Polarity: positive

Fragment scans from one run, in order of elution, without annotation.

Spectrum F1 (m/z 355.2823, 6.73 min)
mz         I(rel)
=====================
309.3293   25
353.3530   577
355.2821   999

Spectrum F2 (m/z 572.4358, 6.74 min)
mz         I(rel)
=====================
85.1001    51
89.0599    263
131.0677   31
133.0854   233
177.1113   72
221.1386   49
265.1662   52
271.2592   30
282.2802   53
283.2864   31
315.2883   36
327.2019   51
371.2308   220
372.2355   30
388.2850   504
388.7867   279
389.2874   71
390.2773   31
509.3997   43
510.4104   39
553.4301   449
554.4343   115
570.3663   175
570.4561   999
570.8596   151
572.4404   359

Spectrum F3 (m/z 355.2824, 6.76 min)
mz         I(rel)
=====================
309.3295   17
353.3525   316
355.2818   999

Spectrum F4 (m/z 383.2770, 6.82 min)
mz         I(rel)
=====================
81.0719    11
95.0851    11
113.0715   9
113.0983   9
126.0987   9
128.0935   11
130.0942   14
143.0832   16
144.1136   15
147.0529   9
147.1209   10
148.1175   8
154.9460   9
159.0709   10
163.0145   14
232.9751   10
255.2250   8
277.2527   10
279.2236   11
287.1562   11
301.1489   9
307.2596   9
311.2910   8
335.2916   10
364.3306   9
381.2652   21
381.3505   11
383.2777   999

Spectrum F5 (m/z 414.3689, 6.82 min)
mz         I(rel)
=====================
81.0361    33
88.0763    50
109.1025   31
111.1161   31
113.0719   82
114.0535   60
121.0218   34
131.0807   312
132.0816   39
145.1008   35
148.1080   43
157.0984   82
201.1700   39
277.1491   44
282.2931   39
310.3105   999
311.3127   115
353.3254   40
354.3392   164
355.3355   34
356.3356   40
371.3651   693
372.3678   94
381.3319   36
396.3563   85
397.3385   145
398.3531   62
414.3731   644

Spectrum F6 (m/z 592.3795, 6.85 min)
mz         I(rel)
=====================
87.0448    42
89.0601    71
117.0921   35
133.0840   32
141.1656   23
155.0980   23
161.1168   19
164.0983   32
197.1267   32
207.0535   19
210.1158   29
232.1269   17
282.2807   34
283.2631   24
314.3053   18
411.3628   29
466.2277   19
521.7795   17
559.0807   18
559.3528   21
581.3860   23
581.8941   62
582.1232   23
589.4263   531
589.9017   91
590.4276   196
590.5241   22
592.3781   999

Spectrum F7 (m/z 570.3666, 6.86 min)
mz         I(rel)
=====================
83.0897    14
85.1030    16
89.0609    96
99.1211    18
102.0677   14
117.0902   15
133.0858   62
141.1681   19
155.1001   35
177.1147   14
188.1054   16
215.1165   14
217.1572   15
232.1385   19
254.1479   35
308.2227   25
368.8965   17
371.2273   17
418.3519   14
559.3671   20
559.8739   39
566.9191   21
567.3487   78
567.4522   27
567.8882   56
568.3889   59
568.7120   15
570.3660   999

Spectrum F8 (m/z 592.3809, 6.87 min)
mz         I(rel)
=====================
89.0590    80
109.1012   30
133.0861   71
141.1572   27
177.1133   65
182.1204   23
232.1298   30
276.1543   32
281.2993   21
282.2858   26
283.1155   23
308.2254   41
311.2690   25
330.3141   27
411.3593   43
483.2762   45
571.3997   21
581.3788   61
581.8986   38
582.4133   32
582.8862   26
589.4304   709
589.8793   41
590.4266   373
592.3795   999

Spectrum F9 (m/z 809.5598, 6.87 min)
mz         I(rel)
=====================
143.1064   8
184.0728   10
319.2234   11
347.2187   13
355.2850   19
369.3333   10
370.2597   10
391.2812   10
392.2955   13
396.3716   11
433.2592   14
439.2495   16
497.2918   8
501.2881   12
506.3666   12
510.3509   13
530.3807   9
546.4420   9
584.3671   8
624.3441   10
745.5617   11
753.4089   9
805.4825   22
805.5347   20
806.4983   22
806.6190   12
807.5302   31
809.5563   999

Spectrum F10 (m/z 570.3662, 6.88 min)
mz         I(rel)
=====================
87.0444    28
133.0833   42
137.0676   17
141.1623   26
144.0743   26
177.1119   55
188.1043   34
199.1200   20
253.1544   20
254.1410   18
265.1643   18
308.2084   20
330.2431   28
363.1975   21
405.7835   17
442.2663   25
553.4556   32
559.3739   41
559.8788   43
567.3499   49
567.3785   52
567.4431   28
567.8916   79
568.0114   17
568.2856   25
568.3890   33
568.4438   37
570.3676   999

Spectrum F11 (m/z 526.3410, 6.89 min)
mz         I(rel)
=====================
89.0607    52
90.0616    16
127.1490   16
133.0860   45
155.0995   12
164.1061   10
177.1105   46
188.1029   28
199.1258   22
210.1216   22
221.1400   16
232.1260   16
298.1703   14
310.3116   38
311.3160   20
371.3576   36
395.2240   11
417.7457   18
509.4097   16
515.3469   40
515.8472   13
516.3440   16
523.3299   45
523.4216   13
523.8588   24
524.3579   44
524.4470   15
526.3400   999

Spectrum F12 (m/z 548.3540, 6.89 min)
mz         I(rel)
=====================
80.0554    12
83.0837    16
89.0599    88
133.0829   32
135.1142   13
144.0791   12
153.0908   12
161.0961   12
166.0897   37
177.1130   19
181.0865   12
232.1288   46
276.1564   16
277.1741   12
330.3122   16
393.3447   30
419.2219   13
439.2607   23
515.3479   16
525.2743   17
537.3661   32
537.8599   48
545.2380   13
545.4035   294
545.8735   33
546.2950   16
546.3983   108
548.3557   999

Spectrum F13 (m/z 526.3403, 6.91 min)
mz         I(rel)
=====================
85.1023    23
87.0462    19
89.0576    51
113.1311   18
133.0847   60
155.0974   16
175.0918   12
177.1139   21
188.1021   11
197.2256   12
210.1187   23
221.1372   14
232.1342   20
286.2851   11
310.3105   28
331.2508   11
371.3658   11
417.2415   14
417.7487   19
467.3484   11
509.3883   11
515.3534   25
515.8664   32
523.3337   47
523.8544   35
524.3666   26
524.4369   46
526.3410   999

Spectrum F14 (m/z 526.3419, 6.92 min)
mz         I(rel)
=====================
85.1024    37
89.0602    56
133.0873   48
137.1335   12
166.0915   15
177.1073   23
188.1039   13
209.1213   15
210.1158   27
221.1503   18
232.1297   21
254.1366   16
257.2557   13
283.2844   12
310.3091   27
332.1679   12
354.2116   11
374.3196   14
377.2135   29
417.7354   14
465.3298   13
515.3541   37
515.8644   24
523.3267   47
523.8671   36
524.3533   43
524.4442   52
526.3398   999

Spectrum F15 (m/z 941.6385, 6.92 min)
mz         I(rel)
=====================
89.0607    8
465.3288   7
547.3691   7
615.4203   5
937.6968   22
938.6836   14
939.6088   7
941.6392   999

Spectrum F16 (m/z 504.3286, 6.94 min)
mz         I(rel)
=====================
85.1001    18
89.0611    38
124.0809   19
127.1463   12
133.0861   43
144.0783   15
166.0903   18
177.1130   11
188.1026   22
221.1377   9
232.1395   10
251.0831   10
266.1304   10
308.2274   13
333.1945   12
352.2654   9
395.2244   17
396.2299   13
465.3319   15
493.3304   22
501.3712   197
501.8310   11
502.3243   40
502.3759   102
502.4398   14
504.3264   999

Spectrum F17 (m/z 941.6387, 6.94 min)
mz         I(rel)
=====================
133.0856   6
381.3484   6
465.3301   6
920.6562   6
937.6866   26
938.6807   14
939.6011   7
941.6384   999

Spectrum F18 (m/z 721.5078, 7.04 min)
mz         I(rel)
=====================
721.5076   999

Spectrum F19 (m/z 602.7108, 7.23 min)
mz         I(rel)
=====================
85.1040    20
87.0467    19
89.0593    58
133.0856   71
144.0774   53
166.0891   48
177.1121   72
188.1042   43
210.1152   36
221.1351   21
232.1293   26
254.1400   43
276.1534   18
287.1678   20
333.1886   19
595.3840   36
595.7123   36
596.0471   19
599.4091   37
600.7059   28
601.0472   117
602.7059   999

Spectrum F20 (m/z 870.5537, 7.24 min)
mz         I(rel)
=====================
87.0468    11
89.0610    27
133.0839   49
144.0798   12
177.1122   35
221.1358   12
243.1510   14
283.2601   61
284.2641   9
287.1805   18
313.2684   8
369.3029   9
418.3609   10
446.3371   63
447.3399   11
473.3264   13
529.3785   9
706.5209   11
826.5304   11
838.0626   11
839.0348   12
846.0716   9
867.5377   26
867.5957   49
867.9656   9
868.0807   127
868.5791   155
870.5510   999

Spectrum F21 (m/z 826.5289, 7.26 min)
mz         I(rel)
=====================
87.0436    19
89.0584    35
102.0684   9
117.0888   9
133.0855   25
146.0937   7
177.1096   8
199.1299   7
221.1368   12
243.1509   8
265.1708   9
283.2646   44
284.2675   10
313.3115   11
333.1858   9
419.2207   6
419.2747   6
421.2416   9
791.5043   7
816.0355   6
822.5729   19
823.5355   39
823.5667   56
823.6537   7
824.0500   115
824.5507   137
824.6620   8
826.5257   999

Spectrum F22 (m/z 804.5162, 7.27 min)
mz         I(rel)
=====================
85.1036    7
87.0430    7
89.0594    16
133.0854   33
177.1098   17
179.1114   6
184.0731   20
221.1409   9
265.1635   7
283.2633   77
284.2667   19
313.3159   9
314.3166   7
333.1943   7
357.3412   7
377.2141   9
388.2897   7
419.2261   8
551.3013   9
772.5183   7
785.5657   9
793.5320   11
794.0131   11
801.4951   14
801.5434   10
802.0355   133
802.5366   176
804.5133   999

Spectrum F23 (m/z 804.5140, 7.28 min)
mz         I(rel)
=====================
89.0603    18
133.0869   41
144.0765   8
177.1113   35
184.0712   14
199.1244   18
221.1376   20
243.1516   13
265.1638   17
283.2657   43
284.2675   14
287.1750   8
313.3082   11
419.3231   7
551.3073   8
772.0126   7
785.5601   11
793.5253   18
794.0340   9
794.5390   12
801.0568   7
801.5013   15
801.5632   7
802.0369   207
802.5378   185
804.5135   999

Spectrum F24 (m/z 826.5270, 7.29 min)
mz         I(rel)
=====================
87.0445    8
89.0591    12
102.0679   7
133.0846   31
144.0749   14
177.1115   18
184.0753   9
221.1366   9
265.1639   11
283.2642   44
287.1761   7
298.1699   9
344.2553   7
385.2406   8
397.3412   10
419.3226   10
463.2545   8
793.5267   16
794.0166   19
795.0237   9
816.0298   8
816.5322   20
822.5474   9
823.5704   73
824.0460   145
824.2725   8
824.5522   168
826.5273   999

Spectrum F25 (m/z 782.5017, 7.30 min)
mz         I(rel)
=====================
85.0997    8
89.0594    27
117.0890   8
133.0848   34
144.0752   6
161.1146   9
177.1107   25
188.1062   9
199.1223   10
221.1435   9
243.1489   10
265.1651   8
283.2634   31
377.2129   7
419.3286   19
771.5077   14
772.0091   16
772.5057   9
778.4551   6
778.5637   6
779.4911   33
779.5491   47
780.0208   125
780.5255   175
782.4991   999

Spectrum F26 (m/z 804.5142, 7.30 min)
mz         I(rel)
=====================
89.0578    25
131.0837   10
133.0858   51
177.1137   24
184.0724   38
199.1231   12
221.1385   14
232.1313   7
254.1393   8
267.1507   9
276.1604   7
283.2625   56
287.1836   10
333.1778   7
344.2508   7
357.3353   10
397.3440   17
419.3217   20
760.9827   9
771.5016   15
772.0169   9
785.5573   7
793.5130   13
794.0266   19
801.5120   12
802.0335   192
802.5372   166
804.5129   999

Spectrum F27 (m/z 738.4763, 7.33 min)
mz         I(rel)
=====================
89.0578    30
124.0817   6
131.0811   39
133.0856   35
144.0795   8
177.1139   16
221.1395   12
222.1468   6
243.1523   13
265.1652   13
283.2632   34
284.2681   7
313.3102   10
333.1899   6
341.2668   9
369.3095   36
370.3161   5
377.2222   8
705.4857   8
705.9774   6
727.4805   29
727.9872   12
728.4922   8
735.4783   24
735.5220   36
735.9965   150
736.4985   173
738.4740   999

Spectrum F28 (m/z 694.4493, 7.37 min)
mz         I(rel)
=====================
80.0537    6
89.0606    41
102.0686   7
124.0807   9
133.0866   36
134.0900   6
177.1115   33
199.1249   10
221.1370   24
243.1513   13
265.1640   18
276.1588   10
283.2641   18
298.1715   5
313.3093   7
344.7529   6
353.2168   6
377.2129   8
661.4471   9
661.9457   9
683.4566   20
683.9491   21
684.4564   7
691.4376   20
691.4956   36
691.9708   147
692.4749   105
694.4478   999

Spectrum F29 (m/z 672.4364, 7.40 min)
mz         I(rel)
=====================
89.0606    41
133.0865   27
144.0778   7
155.1000   10
175.0951   8
177.1126   24
199.1232   14
221.1387   17
232.1317   11
243.1506   11
254.1445   10
265.1660   8
283.2639   26
298.1694   8
309.1933   11
313.3095   10
333.1967   8
344.2547   7
419.2313   6
639.4279   9
639.9332   13
661.4474   23
661.9457   22
662.4500   12
669.4245   9
669.9548   115
670.4587   92
672.4358   999

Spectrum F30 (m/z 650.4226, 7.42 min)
mz         I(rel)
=====================
85.1021    6
89.0579    25
102.0672   6
133.0871   38
144.0783   12
155.0981   6
177.1133   39
178.1124   7
184.0727   6
199.1270   11
221.1391   27
243.1529   17
254.1458   10
265.1659   12
269.2835   6
309.1931   11
313.3084   9
377.2108   6
421.2416   8
505.7945   6
617.4134   8
639.4289   21
639.9346   9
640.9317   6
647.4649   31
647.9440   94
648.4502   85
650.4216   999

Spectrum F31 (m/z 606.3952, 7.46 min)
mz         I(rel)
=====================
89.0607    40
117.0910   7
133.0873   37
155.0990   8
166.0926   10
177.1116   45
199.1252   7
210.1169   11
221.1401   19
243.1542   7
254.1389   8
298.1685   6
366.2732   8
377.2151   8
419.2263   7
483.2829   7
483.7843   7
573.3907   8
573.8910   7
595.4071   27
595.9061   31
596.4119   9
603.3777   10
603.4399   14
603.9166   60
604.4210   62
606.3951   999

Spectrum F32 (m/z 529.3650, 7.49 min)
mz         I(rel)
=====================
85.1031    94
89.0589    999
97.1007    110
127.1456   129
133.0854   699
134.0881   96
144.0781   249
166.0894   404
177.1088   209
188.1052   581
210.1134   187
221.1349   117
232.1277   341
300.2273   225
300.7303   103
313.3122   155
322.2413   266
333.1955   122
377.2141   150
417.2364   182
417.7413   147
525.2805   123
526.3346   165
526.3784   203
526.8309   123
527.3200   142
527.3896   100
529.3650   352

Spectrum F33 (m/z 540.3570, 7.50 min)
mz         I(rel)
=====================
89.0601    46
102.0676   7
117.0902   5
124.0800   10
133.0857   42
144.0787   6
155.0977   17
158.0932   8
166.0890   10
177.1130   36
188.1049   8
199.1257   9
210.1145   9
221.1412   19
232.1304   12
243.1523   9
298.1717   6
344.2602   6
417.2394   18
417.7451   7
529.3651   27
529.8674   23
530.3685   12
537.3448   6
537.8768   20
538.3822   19
538.4603   44
540.3563   999

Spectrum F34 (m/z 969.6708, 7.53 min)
mz         I(rel)
=====================
133.0827   6
965.7200   29
966.7220   12
967.6115   10
967.6561   11
969.6705   999

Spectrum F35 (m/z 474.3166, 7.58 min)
mz         I(rel)
=====================
85.1002    12
89.0579    13
123.1366   10
124.0800   33
133.0866   63
134.0890   14
146.0939   13
177.1112   34
178.1219   24
188.1019   35
191.1597   10
210.1389   14
283.2708   21
309.2802   21
313.2723   20
351.2024   38
426.3710   10
453.3380   9
456.3585   9
459.3589   11
463.3301   13
471.3400   12
471.4033   10
471.8154   34
471.8575   14
472.3123   10
472.3586   19
474.3170   999

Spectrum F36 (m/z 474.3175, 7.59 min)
mz         I(rel)
=====================
89.0598    30
95.0880    9
122.0637   10
133.0857   14
135.1268   10
151.1174   10
155.0997   18
164.1021   9
177.1096   13
178.1222   17
190.1293   9
217.1420   27
232.1203   9
263.1432   9
275.1797   10
309.2764   14
313.2741   38
314.2725   16
351.1944   16
437.2424   10
455.3768   45
457.3811   30
463.8214   11
471.3283   16
471.3659   25
471.8373   11
472.3528   20
474.3167   999

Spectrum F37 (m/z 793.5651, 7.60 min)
mz         I(rel)
=====================
184.0744   5
789.5016   13
789.6097   16
790.0113   8
790.5173   5
790.6096   7
791.5304   11
793.5651   999

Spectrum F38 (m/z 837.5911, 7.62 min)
mz         I(rel)
=====================
184.0766   6
833.5250   6
833.6284   18
834.5504   6
835.5400   10
837.5897   999

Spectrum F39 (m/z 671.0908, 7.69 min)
mz         I(rel)
=====================
89.0608    73
124.0796   21
133.0851   108
134.0881   24
166.0898   40
177.1107   23
188.1096   37
210.1175   47
221.1400   30
232.1330   29
415.2366   23
419.2730   19
499.3513   28
543.3770   25
634.4159   19
663.4260   40
663.7543   29
667.4692   36
668.4494   22
668.4975   33
669.1033   161
669.4363   183
671.0876   999

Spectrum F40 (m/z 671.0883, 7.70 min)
mz         I(rel)
=====================
89.0586    63
102.0702   18
133.0878   58
166.0880   28
177.1073   31
210.1157   34
221.1340   16
227.1245   20
232.1266   21
254.1488   24
276.1529   15
279.8192   21
289.1662   24
298.1728   20
336.2628   21
579.9938   21
660.4336   18
663.4270   25
663.7706   34
664.4213   23
667.4692   19
667.7982   16
668.4708   28
668.7477   17
668.9929   16
669.1014   104
669.4398   201
671.0872   999

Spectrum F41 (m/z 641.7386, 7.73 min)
mz         I(rel)
=====================
89.0607    60
113.1305   13
117.0881   14
133.0856   70
134.0883   13
144.0803   29
155.0992   18
166.0918   22
177.1073   22
199.1227   20
210.1152   20
221.1374   32
232.1300   19
235.7906   13
245.1414   13
254.1499   17
313.3061   13
323.8524   17
387.2412   14
549.9778   28
634.0740   51
634.3985   14
634.7404   37
639.4678   20
639.5070   41
639.7506   121
640.0884   77
641.7375   999

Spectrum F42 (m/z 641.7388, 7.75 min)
mz         I(rel)
=====================
89.0604    67
133.0853   55
144.0732   18
146.0950   16
166.0882   19
177.1122   29
188.1011   26
199.1197   16
210.1154   16
232.1310   34
254.1428   22
265.1643   19
276.1570   18
309.1692   18
358.2657   17
363.9128   19
377.2128   19
421.2402   28
469.3573   20
627.0643   22
634.0727   34
634.4118   26
634.7421   30
639.4007   19
639.4505   24
639.7534   155
640.0869   124
641.7369   999

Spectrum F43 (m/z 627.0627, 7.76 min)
mz         I(rel)
=====================
89.0616    36
124.0828   13
133.0856   35
144.0753   18
155.0975   15
166.0893   34
177.1125   57
188.1031   26
210.1178   23
221.1342   13
235.7926   15
276.1564   23
309.1705   16
336.2596   19
358.2773   28
377.2182   23
483.3741   17
569.3135   13
619.3987   41
619.7285   30
620.0707   20
623.4204   15
624.0403   22
624.7162   20
625.0726   92
625.4086   125
627.0603   999

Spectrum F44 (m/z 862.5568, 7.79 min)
mz         I(rel)
=====================
80.0560    5
87.0443    6
89.0608    20
133.0853   17
177.1142   18
221.1409   8
311.2970   9
312.2964   8
385.3729   7
419.2239   6
463.2469   6
829.6026   5
852.0709   5
858.5928   7
859.5012   8
859.6154   11
860.0747   95
860.5801   124
860.6588   5
862.5560   999

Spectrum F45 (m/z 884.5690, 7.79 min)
mz         I(rel)
=====================
89.0604    32
133.0852   42
134.0924   6
166.0892   9
177.1089   22
188.1002   9
287.1797   10
852.0631   9
873.5728   8
874.0823   8
879.6152   13
880.6054   209
881.6083   101
882.0899   104
882.5908   123
884.5674   999

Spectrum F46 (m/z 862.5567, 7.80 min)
mz         I(rel)
=====================
89.0594    11
133.0856   17
144.0791   9
177.1126   17
221.1385   9
222.1392   7
243.1477   10
265.1656   13
311.2963   10
312.2926   6
385.3698   7
386.3732   10
485.3491   7
829.5543   5
830.0557   10
830.5548   6
840.5278   6
851.5645   6
852.0624   7
858.6071   5
859.5463   6
859.6235   11
860.0807   124
860.5793   127
860.6746   5
862.5553   999

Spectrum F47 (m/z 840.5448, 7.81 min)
mz         I(rel)
=====================
89.0603    17
133.0852   40
144.0742   9
155.0967   5
177.1115   22
178.1188   5
221.1365   20
243.1495   7
265.1607   6
377.2161   6
463.2523   5
830.0500   6
830.5497   6
836.5809   86
837.5826   47
838.0646   139
838.5701   115
838.6509   7
840.5410   999

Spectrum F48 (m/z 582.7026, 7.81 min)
mz         I(rel)
=====================
83.0881    18
85.1021    25
89.0608    45
111.0721   17
124.0812   20
133.0857   91
144.0780   26
166.0888   38
167.0940   19
177.1116   32
188.1052   90
210.1161   33
221.1383   15
232.1264   31
243.1463   18
265.1609   23
276.1488   19
358.2749   29
380.2840   17
437.2371   26
491.2844   23
569.3164   16
575.3728   32
575.7048   20
576.3759   19
579.5663   21
581.0453   50
582.6993   999

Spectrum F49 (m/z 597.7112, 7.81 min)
mz         I(rel)
=====================
80.0545    23
89.0595    67
133.0870   82
144.0778   23
155.1016   24
166.0881   48
177.1113   57
188.1012   40
210.1143   27
232.1304   63
235.7897   21
254.1492   22
276.1534   20
314.2501   21
358.2700   22
363.9124   26
377.2141   19
577.4677   34
578.4720   49
590.0458   26
590.3878   19
594.4953   24
595.5031   36
595.7250   68
596.0629   79
597.7102   999

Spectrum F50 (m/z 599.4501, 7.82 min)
mz         I(rel)
=====================
89.0605    20
133.0852   19
177.1117   23
597.3757   579
597.7103   477
599.4496   999

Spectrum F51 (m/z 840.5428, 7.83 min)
mz         I(rel)
=====================
133.0867   18
177.1122   14
221.1380   13
807.5335   18
835.5780   14
836.5798   360
837.5806   124
838.0684   128
838.5676   149
840.5419   999
